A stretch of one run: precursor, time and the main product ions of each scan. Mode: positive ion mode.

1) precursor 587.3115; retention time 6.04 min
# m/z (Th),norm. int.
531.2498,100
405.2989,86
532.2538,38
184.0695,35
587.3193,29
146.9810,25
407.2465,20
503.2609,16
270.0908,13
101.0611,12
388.1221,12
423.6817,12
385.2751,11
531.4299,11
423.3049,11
356.1686,10
394.1637,10
529.0240,10
240.1049,10
395.6823,10
395.1718,9
425.0222,9

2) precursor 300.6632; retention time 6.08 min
# m/z (Th),norm. int.
132.1004,100
104.1058,85
234.1329,74
184.0767,67
112.9911,42
105.1101,41
162.9434,39
131.0830,37
190.1466,37
124.9996,37
180.9532,33
263.1022,32
157.0986,31
277.1072,30
218.9118,29
187.0310,27
251.9969,27
198.9633,25
167.0237,24
216.9786,24
240.1411,24
145.1023,24

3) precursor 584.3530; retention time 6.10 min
# m/z (Th),norm. int.
525.2803,100
526.2830,25
367.1956,20
550.3287,8
104.1053,8
279.2027,8
497.2182,8
481.2471,7
506.2002,7
302.8925,6
309.8452,6
385.2685,6
425.2664,6
158.9672,6
237.1160,6
370.1885,6
525.3651,6
125.9401,6
254.9974,6
375.6650,6
186.0823,6
145.0155,6

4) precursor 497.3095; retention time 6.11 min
# m/z (Th),norm. int.
236.1493,100
97.0262,46
478.3442,38
479.3538,33
237.1548,30
133.0965,25
190.1685,20
191.1440,20
107.0861,19
144.1035,19
149.0939,18
321.2029,17
335.3511,17
109.0681,17
239.1151,16
130.0785,16
359.2204,16
129.0524,16
115.0351,15
131.0837,15
463.3313,15
480.3062,15

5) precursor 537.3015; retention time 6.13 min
# m/z (Th),norm. int.
537.3048,100
184.0720,34
147.1152,25
193.0803,25
163.1065,20
153.1279,20
171.1172,20
385.2840,19
323.1031,19
425.0911,19
217.1544,19
408.8691,19
422.7924,18
535.3263,18
132.1019,18
358.0106,18
98.9711,18
220.9274,18
310.1500,18
123.0402,17
289.1392,17
243.2007,17

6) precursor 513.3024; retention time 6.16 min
# m/z (Th),norm. int.
513.3066,100
104.1059,23
250.0518,15
511.2870,15
430.0095,15
243.1998,15
339.8824,14
184.0793,14
245.0638,14
295.1606,14
317.2071,13
123.0824,13
149.1317,12
109.1016,12
123.1156,12
369.2052,12
181.0835,12
296.1187,12
329.1596,12
135.1190,12
222.0652,12
119.0837,11

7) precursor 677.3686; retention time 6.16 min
# m/z (Th),norm. int.
677.3748,100
534.2460,28
209.1419,24
533.2681,23
406.8765,22
459.2034,21
570.3759,19
333.9683,19
541.6080,19
220.1476,18
289.1500,18
564.3793,18
281.1320,18
295.1435,18
107.9758,17
265.2605,17
339.2969,17
415.2448,17
123.0427,16
529.8392,16
550.1775,16
437.1328,16

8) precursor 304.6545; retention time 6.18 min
# m/z (Th),norm. int.
184.0739,100
125.0020,64
241.1007,48
181.0281,46
180.9600,46
240.1019,45
233.0894,43
147.1178,30
217.0287,29
239.0939,29
284.9285,28
184.1061,27
279.0900,27
153.0321,26
287.1263,26
116.9822,26
240.9408,26
243.2073,26
167.0470,25
205.1490,25
229.0074,25
206.0564,24

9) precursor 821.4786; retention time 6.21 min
# m/z (Th),norm. int.
289.1533,100
307.1600,24
290.1595,21
291.1561,19
555.3202,13
441.2473,10
762.4931,9
383.2047,9
233.0850,8
530.7729,8
657.1995,8
365.1324,8
584.8763,8
155.0474,7
290.1539,7
302.9444,7
435.3195,7
638.2471,7
666.7231,7
267.1775,6
182.1344,6
292.0329,6

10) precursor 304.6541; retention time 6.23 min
# m/z (Th),norm. int.
184.0730,100
112.9904,87
167.0493,83
162.9472,69
104.1058,60
240.0974,60
131.0312,40
216.9903,37
226.9011,37
198.9716,37
266.1228,33
296.1455,33
180.9538,30
295.7073,30
114.1219,29
241.0053,29
174.9497,29
198.0677,28
241.1011,27
222.0173,27
228.9833,27
236.9536,27

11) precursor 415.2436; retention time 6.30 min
# m/z (Th),norm. int.
415.2458,100
150.1291,40
231.1689,23
326.0792,22
127.0369,21
251.0595,20
295.1952,19
212.9317,19
234.1406,18
341.2132,18
212.2527,18
173.0466,18
136.9468,17
238.9645,17
111.0453,17
213.0566,16
183.1189,16
99.0444,15
300.9079,15
311.0973,15
255.0452,14
339.1631,14

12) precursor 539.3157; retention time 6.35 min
# m/z (Th),norm. int.
539.3174,100
104.1063,10
203.1803,10
147.1150,9
482.3466,8
287.2322,8
445.2784,8
164.9900,8
282.9739,8
529.3864,8
267.2748,7
451.2197,7
93.0668,7
190.9996,7
206.2044,7
99.0740,7
244.1884,7
239.2318,7
391.1102,7
210.9640,7
305.2420,7
330.1268,7

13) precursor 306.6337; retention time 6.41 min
# m/z (Th),norm. int.
210.9658,100
136.9322,72
240.0986,62
124.9999,45
172.9538,45
192.9579,44
184.0737,42
110.9760,41
261.1065,40
187.0499,39
154.9403,39
228.9756,37
236.9780,36
240.0237,34
233.0805,31
112.9884,30
95.0838,30
129.0387,30
162.9568,29
202.0505,29
184.1138,28
238.0852,28

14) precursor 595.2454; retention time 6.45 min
# m/z (Th),norm. int.
595.2483,100
207.9989,71
184.0756,52
264.9702,40
104.1075,35
389.3024,33
120.9645,31
411.2833,25
327.2410,24
282.9807,20
247.9724,20
146.9807,20
236.1089,19
399.7299,19
505.2082,19
375.1600,19
124.0756,19
362.9151,17
535.2748,17
537.2853,17
300.9933,17
331.2135,17

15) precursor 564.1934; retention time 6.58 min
# m/z (Th),norm. int.
291.1497,100
104.1188,91
132.1066,91
385.0852,89
409.4814,83
166.1570,80
238.2381,80
265.3041,80
167.1652,77
250.2467,74
427.0510,74
253.2547,73
265.2684,73
318.2141,73
254.0719,70
423.2021,70
220.9276,69
135.1178,67
239.2662,67
184.0732,66
412.1679,66
221.1140,62

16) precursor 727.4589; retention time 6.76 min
# m/z (Th),norm. int.
727.4622,100
434.7378,17
260.9261,17
397.2338,16
373.2706,16
431.7098,15
549.3588,15
606.1460,15
325.1377,14
429.8676,14
211.0247,14
346.9509,14
615.3726,14
724.4776,14
415.2107,13
580.2354,13
429.2489,13
399.2279,12
418.8725,12
401.2225,12
462.8423,12
374.2270,11

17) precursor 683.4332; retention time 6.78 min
# m/z (Th),norm. int.
683.4368,100
270.3158,32
665.3823,21
301.1470,21
416.2052,20
518.0034,19
532.8746,19
249.0734,19
455.1256,18
605.0936,18
423.1564,17
395.2578,17
588.2354,17
255.0480,16
522.8293,16
465.8961,16
271.3245,16
311.1425,16
335.1322,16
363.1688,16
364.8432,15
369.2201,15

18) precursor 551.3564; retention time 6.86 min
# m/z (Th),norm. int.
551.3596,100
184.0728,75
461.2741,42
184.0959,23
394.8785,20
410.6781,20
501.3182,18
177.0302,17
104.1025,17
549.3320,17
185.0792,17
296.0565,17
211.1407,16
248.8853,16
347.2890,16
430.4422,16
125.0021,15
451.1440,15
254.0038,15
145.0658,15
373.2198,14
419.3174,14

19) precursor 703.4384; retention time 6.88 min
# m/z (Th),norm. int.
363.2140,100
364.2158,30
365.2148,10
373.2372,5
219.1295,4
324.9730,4
367.1505,4
520.0482,4
374.2428,3
149.1327,3
324.1842,3
404.0142,3
363.3395,3
624.2776,3
184.0760,3
365.2957,3
561.0118,3
195.0597,3
701.3065,3
495.1830,3
624.4606,2
662.3929,2

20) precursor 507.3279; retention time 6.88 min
# m/z (Th),norm. int.
507.3277,100
451.2661,23
264.0442,22
282.9493,21
305.0088,21
407.0320,21
277.1711,19
179.9066,19
136.0630,17
447.3599,17
364.0720,17
169.1573,16
316.9723,16
389.8010,16
421.2059,16
311.1285,16
374.9515,15
471.0781,15
332.8155,15
155.0671,14
460.9993,14
186.0849,14

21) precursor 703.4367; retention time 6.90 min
# m/z (Th),norm. int.
363.2147,100
364.2184,35
656.2212,26
354.1948,26
374.2350,23
296.0835,21
365.2272,21
527.2434,20
510.2959,20
226.9482,20
319.9732,19
590.7817,19
161.1350,19
373.2260,19
265.1383,18
313.9465,18
503.7892,17
367.2152,17
199.1472,17
419.2680,17
700.4106,17
585.3765,16

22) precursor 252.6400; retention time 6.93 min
# m/z (Th),norm. int.
136.9318,100
154.9412,79
118.9198,70
192.9556,28
172.9520,26
210.9685,22
174.9474,19
185.1388,15
193.9673,13
214.9634,11
244.0799,11
212.9686,11
181.9626,11
212.9432,11
228.9773,11
175.9528,10
230.9910,10
117.9937,10
190.9621,10
146.9728,10
138.9462,9
162.9516,9

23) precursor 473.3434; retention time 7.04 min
# m/z (Th),norm. int.
473.3458,100
153.0492,15
235.0490,14
387.2830,14
359.0659,13
123.0822,12
406.2258,12
357.1641,12
397.8938,12
433.2172,12
242.9209,11
429.3199,11
150.0115,11
452.1041,10
147.0042,10
367.1585,10
117.0703,9
251.0658,9
201.0816,8
266.0663,8
419.2563,8
429.2003,8

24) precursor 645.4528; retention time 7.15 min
# m/z (Th),norm. int.
645.4551,100
104.1062,30
320.8892,21
195.0004,19
571.1578,18
240.0948,17
572.1603,15
475.2690,15
293.1823,14
275.1771,13
411.6789,13
184.0778,13
365.1516,13
460.8545,13
105.0713,12
220.9275,12
573.1539,12
288.9228,12
305.2003,12
351.2463,12
569.7667,12
105.1080,12

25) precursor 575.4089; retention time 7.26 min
# m/z (Th),norm. int.
575.4097,100
364.2132,13
150.1238,13
206.1964,13
229.9452,13
109.0994,12
325.8855,12
391.2136,11
573.4070,11
310.1540,11
200.1797,11
302.3113,11
296.9032,10
402.9996,10
303.1562,10
488.0094,10
232.9274,10
399.2967,10
255.1185,10
386.9857,10
551.3306,10
132.0998,9

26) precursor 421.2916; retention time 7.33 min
# m/z (Th),norm. int.
403.2813,100
404.2828,27
332.2002,12
107.0882,10
122.1017,9
144.0895,9
161.1402,9
161.0305,9
120.0847,9
155.1664,9
386.2796,9
145.1066,8
130.0740,8
347.1814,8
311.1464,8
142.0732,7
415.2034,7
133.0345,7
367.1089,7
341.1635,7
305.2420,7
367.1890,7

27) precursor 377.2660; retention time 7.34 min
# m/z (Th),norm. int.
287.2333,100
171.1178,100
269.2256,89
133.1001,88
119.0843,87
105.0717,85
145.0999,72
143.0874,71
121.0993,66
243.2095,60
185.1328,54
147.1185,54
161.1333,54
175.1506,52
131.0856,51
129.0692,48
203.1780,42
159.1176,40
109.1004,36
241.2021,36
95.0839,36
151.1447,35

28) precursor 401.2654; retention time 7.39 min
# m/z (Th),norm. int.
399.3063,100
129.0161,31
262.9233,22
111.1123,22
284.8943,22
173.1276,21
322.8419,21
141.1613,21
385.2800,21
133.0964,20
191.0806,20
234.2013,20
181.0987,19
97.0090,19
141.0715,19
136.1087,18
267.2685,18
185.1197,18
238.8719,17
119.0861,17
172.9260,17
359.2429,17

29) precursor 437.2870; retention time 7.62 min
# m/z (Th),norm. int.
403.2830,100
349.1974,44
404.2849,29
266.2822,20
251.1701,19
304.8947,19
351.2541,18
350.1978,17
277.8148,16
243.0552,15
307.1855,15
288.8994,15
319.1877,15
104.1067,15
185.0794,14
204.1411,14
240.9222,14
333.1757,14
259.1202,13
421.2435,13
184.0720,13
410.0940,13

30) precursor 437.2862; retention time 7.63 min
# m/z (Th),norm. int.
403.2827,100
349.1999,22
350.2005,20
405.2815,19
364.2554,17
333.2072,16
272.1029,16
247.1338,15
265.1425,15
156.9858,15
270.0517,15
276.8970,15
137.0192,14
421.2833,14
168.9404,14
265.1684,13
165.0085,13
252.9998,13
307.6674,13
331.1703,13
335.2170,13
399.2812,12

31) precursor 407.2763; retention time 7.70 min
# m/z (Th),norm. int.
407.2780,100
295.1468,31
281.1735,18
124.1220,14
213.1465,13
179.0721,13
253.0846,13
209.1558,12
258.1372,11
333.0662,11
107.9714,11
374.3238,11
145.0988,11
189.1598,11
193.0997,11
111.0830,11
158.9623,11
375.2909,11
151.0320,10
363.1652,10
405.2955,10
149.0210,10

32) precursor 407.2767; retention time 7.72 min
# m/z (Th),norm. int.
407.2755,100
295.1511,26
149.0190,24
225.1595,15
125.0950,15
237.0823,14
203.1807,14
296.1474,13
243.1695,13
178.1093,13
306.0210,12
387.2237,11
342.2078,11
266.9236,11
292.9006,11
295.1836,11
161.1325,11
259.2221,10
274.2235,10
135.0805,10
281.1755,10
309.1447,9

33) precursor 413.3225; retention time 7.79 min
# m/z (Th),norm. int.
413.3248,100
367.1947,31
368.1945,20
295.1973,15
365.1626,15
331.2127,14
133.1010,14
147.1151,14
227.1438,14
332.2094,13
144.9818,13
348.9112,13
109.0992,13
385.2252,13
159.0149,12
183.0621,12
313.2065,12
118.0714,12
290.1348,11
171.1171,11
385.1978,11
146.1030,10

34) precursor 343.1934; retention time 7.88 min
# m/z (Th),norm. int.
343.1944,100
117.0695,17
201.0447,17
166.0989,14
211.0636,13
245.0841,13
166.0271,13
228.0837,12
326.1797,11
224.0703,11
184.0395,11
158.0251,10
165.0294,10
105.0019,10
187.0472,10
227.0600,10
105.0671,9
165.0490,9
275.1274,9
241.0763,9
119.0197,9
128.9845,9

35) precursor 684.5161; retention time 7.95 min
# m/z (Th),norm. int.
684.5159,100
627.3817,24
133.1011,19
361.1960,18
175.1461,18
196.1845,18
230.0507,18
155.0896,17
298.1937,17
149.1231,17
184.0735,16
183.1162,16
117.0682,16
255.1628,16
93.0746,15
134.1064,15
181.0806,15
243.9401,15
253.8199,15
289.9352,15
307.0737,15
310.8551,15

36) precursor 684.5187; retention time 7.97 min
# m/z (Th),norm. int.
684.5183,100
325.2401,23
195.1741,21
259.1682,19
325.2127,18
504.3086,18
326.2397,17
298.2138,17
297.2042,16
189.1573,14
325.2694,14
187.1482,13
293.0851,13
605.2225,12
200.9529,12
445.8761,12
250.9020,12
280.9015,12
367.3189,11
223.1310,11
226.9553,11
376.3138,11

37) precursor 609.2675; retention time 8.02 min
# m/z (Th),norm. int.
609.2724,100
591.2574,40
531.2307,33
403.2792,19
150.0506,18
592.2701,17
459.2259,16
442.2860,16
559.7737,15
593.2670,15
252.1329,14
144.1015,14
384.2850,13
501.2294,13
550.2648,13
209.0783,13
397.2155,13
304.9120,12
147.1105,12
288.2468,12
417.4818,12
422.3664,12

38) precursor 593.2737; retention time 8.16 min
# m/z (Th),norm. int.
593.2747,100
534.2651,9
535.2617,4
434.7887,4
533.2438,4
261.1161,3
307.1396,3
591.2584,3
234.9450,3
150.1284,3
218.9646,3
400.2430,3
448.2443,3
200.9516,3
207.9946,3
517.3017,3
565.2876,3
117.0702,3
591.3819,3
123.0379,3
383.8360,3
497.7372,3

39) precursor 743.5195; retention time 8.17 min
# m/z (Th),norm. int.
383.2543,100
384.2581,12
224.1335,7
184.0770,6
383.2046,6
384.8426,6
405.2913,6
338.1337,5
558.2154,5
488.3163,5
479.2772,5
697.0284,5
381.1892,5
382.2235,5
427.2396,5
466.8417,4
510.8582,4
565.4136,4
377.2866,4
385.2611,4
200.9488,4
429.2583,4

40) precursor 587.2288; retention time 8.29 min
# m/z (Th),norm. int.
587.2297,100
527.2057,11
543.2393,10
483.2137,8
528.2152,7
509.1818,6
165.1691,5
302.2174,5
511.2199,5
419.2453,5
289.9247,4
441.2272,4
484.2200,4
584.8713,4
452.2856,4
264.1251,4
451.2749,4
499.2234,3
509.2223,3
494.2004,3
513.2089,3
544.6723,3

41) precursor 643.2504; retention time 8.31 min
# m/z (Th),norm. int.
643.2465,100
640.5516,24
301.2055,24
235.1451,19
356.9230,17
584.2458,17
301.2356,17
507.6740,16
261.1547,16
237.1434,15
396.2318,14
200.9459,14
623.3422,14
135.0782,13
141.1637,13
563.3381,13
506.3432,13
107.9635,13
199.1501,13
640.4811,13
336.9235,12
224.1633,12

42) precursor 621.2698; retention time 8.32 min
# m/z (Th),norm. int.
621.2721,100
561.2510,45
562.2513,26
276.0689,24
593.2698,21
618.4280,19
619.2102,18
137.1376,17
429.2947,16
555.1774,16
301.2114,15
430.2890,15
437.3147,14
515.3256,14
535.2386,13
538.3094,13
281.2079,13
123.1152,13
551.2502,13
561.4739,13
563.3536,12
573.4202,12

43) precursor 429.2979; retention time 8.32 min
# m/z (Th),norm. int.
411.2888,100
412.2918,38
389.3033,23
429.2965,23
427.2924,22
330.1017,16
427.3340,16
411.3721,16
112.0836,15
99.0443,14
390.3127,14
356.9117,13
336.2333,12
315.1502,10
320.1548,10
203.0588,10
231.1807,10
392.0556,10
186.1310,9
353.0945,9
365.2120,9
374.1273,9

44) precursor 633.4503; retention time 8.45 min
# m/z (Th),norm. int.
633.4529,100
331.2244,82
359.2572,76
161.1333,47
267.2085,46
239.1797,41
285.2184,39
615.4459,38
129.0562,33
131.0860,32
211.1523,32
145.0997,29
155.0701,29
135.1153,28
257.1941,28
121.1023,28
159.1146,26
173.1332,26
201.1650,24
117.0682,24
360.2650,24
357.2431,23

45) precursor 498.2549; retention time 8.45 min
# m/z (Th),norm. int.
347.1437,100
341.1760,77
361.1588,61
313.1456,49
498.2541,37
314.1499,35
342.1873,32
331.1620,30
361.6553,29
331.2239,26
359.2556,26
159.0646,22
266.1169,20
228.0578,20
161.1301,18
201.1646,17
359.1904,17
147.1138,14
214.1764,14
370.1678,14
332.1650,14
356.1516,14

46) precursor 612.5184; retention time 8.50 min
# m/z (Th),norm. int.
612.5238,100
297.2071,37
239.2356,22
298.2087,19
517.3894,13
195.1678,12
257.2499,11
435.7777,10
144.1042,10
262.9210,10
610.5025,10
157.1050,9
278.1403,9
517.4211,9
251.0758,9
610.4631,9
359.1988,9
240.2434,9
264.1551,9
275.1183,8
283.1411,8
312.1519,8

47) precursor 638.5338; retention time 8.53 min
# m/z (Th),norm. int.
638.5316,100
297.2072,24
226.9535,19
247.2492,17
265.2566,16
139.0368,15
624.5065,15
331.8945,14
138.1348,14
540.3530,14
195.1711,13
177.1641,12
236.9079,12
317.2457,12
191.1772,12
557.4078,12
626.7415,11
266.2515,11
440.8851,11
266.1638,11
332.8887,11
636.5547,11

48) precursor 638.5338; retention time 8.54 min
# m/z (Th),norm. int.
638.5375,100
298.2090,41
297.2034,41
265.2557,35
279.1931,19
253.1421,17
151.1472,17
335.1804,17
195.1755,16
135.0045,15
145.1020,15
177.1628,15
516.4794,15
184.0710,14
283.2044,14
226.9554,14
255.1122,14
299.2018,13
169.0852,13
171.0595,13
216.9319,13
300.9186,13

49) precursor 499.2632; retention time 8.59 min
# m/z (Th),norm. int.
341.1782,100
348.1509,51
315.1610,46
361.1608,42
499.2617,39
333.2410,34
226.9494,29
261.0280,22
333.1748,20
356.2050,16
191.0392,15
239.1118,15
359.1914,15
340.1895,14
405.2630,14
161.1273,14
175.1417,14
316.1653,14
439.1517,14
220.0583,13
125.0217,13
418.2518,13

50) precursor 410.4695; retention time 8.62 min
# m/z (Th),norm. int.
410.4702,100
186.2220,18
254.8958,15
230.0959,15
270.3161,13
184.0720,12
153.0959,12
362.2595,11
203.9845,11
293.1728,11
242.2885,10
150.1236,10
349.2610,10
240.1966,10
105.0713,8
408.2819,8
406.3179,7
219.1179,6
407.4580,5

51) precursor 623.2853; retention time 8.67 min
# m/z (Th),norm. int.
623.2840,100
545.2542,92
605.2744,90
606.2741,55
200.9532,30
573.2491,29
547.2534,22
575.2548,18
355.1466,18
546.2572,17
573.2828,15
513.2536,15
377.3056,15
564.2702,14
240.9154,14
574.2438,14
620.4170,13
237.1922,12
426.3389,12
217.9467,12
158.9621,12
490.2440,12

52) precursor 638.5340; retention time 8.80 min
# m/z (Th),norm. int.
638.5336,100
295.1928,22
297.2009,15
296.1944,12
144.0941,12
161.1349,11
226.9428,10
249.9252,10
285.2671,10
193.1603,10
165.1613,10
340.2373,10
227.1857,10
269.1195,10
366.8987,10
129.0884,9
353.3263,9
299.1494,9
353.8203,9
233.9105,8
401.2985,8
558.9959,8

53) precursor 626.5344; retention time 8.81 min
# m/z (Th),norm. int.
626.5325,100
200.9463,30
353.9138,25
216.9255,23
452.4674,20
209.1268,20
285.2663,20
270.9836,19
311.1740,19
140.9603,17
182.0779,16
243.9428,16
381.2939,15
283.8336,15
126.1321,15
133.0986,15
347.8376,15
149.9528,14
226.9518,14
341.1740,14
624.5051,14
225.0699,14

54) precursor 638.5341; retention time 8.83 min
# m/z (Th),norm. int.
638.5351,100
95.0840,20
151.1518,20
295.1890,19
280.8944,17
439.2397,15
635.4045,15
109.1013,14
527.7557,14
267.1286,14
155.1019,13
311.9470,13
369.1553,13
144.1061,12
297.2045,12
267.2815,12
152.1517,11
295.2282,11
368.0091,10
184.8842,10
362.8618,9
286.2901,9

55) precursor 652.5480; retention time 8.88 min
# m/z (Th),norm. int.
652.5502,100
309.2023,14
189.1623,14
165.1624,13
396.3189,9
294.1846,8
650.5344,8
207.1748,8
261.1450,8
399.2124,8
649.3506,8
379.8266,8
396.2912,8
264.2253,7
593.2823,7
147.1175,7
120.0846,7
179.1813,7
527.4446,7
243.9391,7
223.0948,7
166.1655,6

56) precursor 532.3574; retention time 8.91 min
# m/z (Th),norm. int.
532.3588,100
258.9048,31
529.3380,27
226.9497,26
123.1173,25
190.9318,25
158.9653,24
192.9473,23
399.2596,23
333.1783,22
530.1487,22
319.1547,22
377.9358,21
243.9394,21
385.2638,21
329.9025,20
332.2852,20
260.9421,20
262.0428,20
315.2382,20
452.2216,20
193.1270,20

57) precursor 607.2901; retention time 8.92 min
# m/z (Th),norm. int.
607.2892,100
200.9530,12
547.2696,8
548.2641,6
605.4046,4
158.9661,3
575.2625,3
551.2037,3
111.0830,3
133.0643,2
149.1303,2
546.2528,2
313.2137,2
331.2310,2
363.2903,2
203.1752,2
295.1154,2
301.8924,2
547.3790,2
105.0691,2
266.1083,2
579.3115,2

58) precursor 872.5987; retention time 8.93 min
# m/z (Th),norm. int.
872.6025,100
184.0760,20
475.8503,18
630.2631,17
693.8431,17
243.9407,15
463.9097,15
200.9533,14
294.9370,14
648.7426,14
226.9488,14
788.5756,14
178.1068,13
791.5082,13
789.5762,13
404.9118,12
310.9251,12
791.4601,12
464.8661,12
281.0846,12
465.9995,12
414.8019,11

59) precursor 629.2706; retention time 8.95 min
# m/z (Th),norm. int.
629.2741,100
107.9613,13
216.9144,12
277.1783,11
226.9510,11
310.9221,10
200.9504,10
194.9379,10
283.1911,9
212.1689,9
625.6364,8
627.5332,8
437.1909,8
627.4396,8
121.1011,8
305.2494,8
490.8097,8
349.2690,7
330.8768,7
559.3975,7
341.3551,6
496.2210,6

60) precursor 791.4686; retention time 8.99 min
# m/z (Th),norm. int.
791.4716,100
788.5634,24
184.0710,20
417.2919,14
605.4700,11
729.4789,11
218.9327,10
285.2377,10
730.4832,10
141.1687,9
399.1996,9
789.5756,9
731.4997,8
183.0733,8
515.2707,8
200.9577,7
605.5012,7
331.2353,7
146.9851,7
226.9554,7
630.4592,7
158.9677,7

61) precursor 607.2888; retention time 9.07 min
# m/z (Th),norm. int.
607.2906,100
547.2742,58
548.2672,33
200.9516,17
579.3073,10
575.2590,10
459.2286,9
158.9576,9
415.2769,9
287.0892,8
579.2405,8
534.2640,8
519.2599,8
532.3475,8
232.8970,7
546.7840,7
547.3752,7
247.1554,7
387.2480,7
250.8579,7
327.3421,7
260.8176,7

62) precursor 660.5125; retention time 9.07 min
# m/z (Th),norm. int.
518.4919,100
500.4815,67
262.2527,59
519.4922,38
520.5090,19
501.4840,15
598.4529,9
263.2544,9
158.9626,8
281.2678,7
502.4877,6
97.0993,6
625.8601,5
371.2412,5
603.5734,5
282.2774,5
119.0837,4
226.9583,4
263.1142,4
280.2653,4
235.1285,4
319.1913,4

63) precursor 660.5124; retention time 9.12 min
# m/z (Th),norm. int.
518.4910,100
500.4807,75
519.4945,51
262.2513,40
501.4856,23
520.4962,19
502.4832,16
598.4564,12
280.2625,10
641.5026,9
142.0249,9
334.3117,9
133.0968,9
329.8389,9
520.4539,8
318.8753,7
249.2250,7
459.2590,6
243.9375,6
245.2305,6
135.1157,6
200.9522,6

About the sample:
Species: Acropora yongei
MS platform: maXis
Preparation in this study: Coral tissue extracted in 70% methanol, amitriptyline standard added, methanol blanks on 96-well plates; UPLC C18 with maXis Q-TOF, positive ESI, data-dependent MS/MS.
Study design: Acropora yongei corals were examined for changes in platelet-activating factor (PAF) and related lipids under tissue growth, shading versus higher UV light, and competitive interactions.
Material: coral tissue extract
Extract: 70% methanol
Method: C18 UPLC, positive ESI, maXis Q-TOF
Data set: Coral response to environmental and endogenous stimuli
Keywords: coral, bleaching, growth, ontogeny
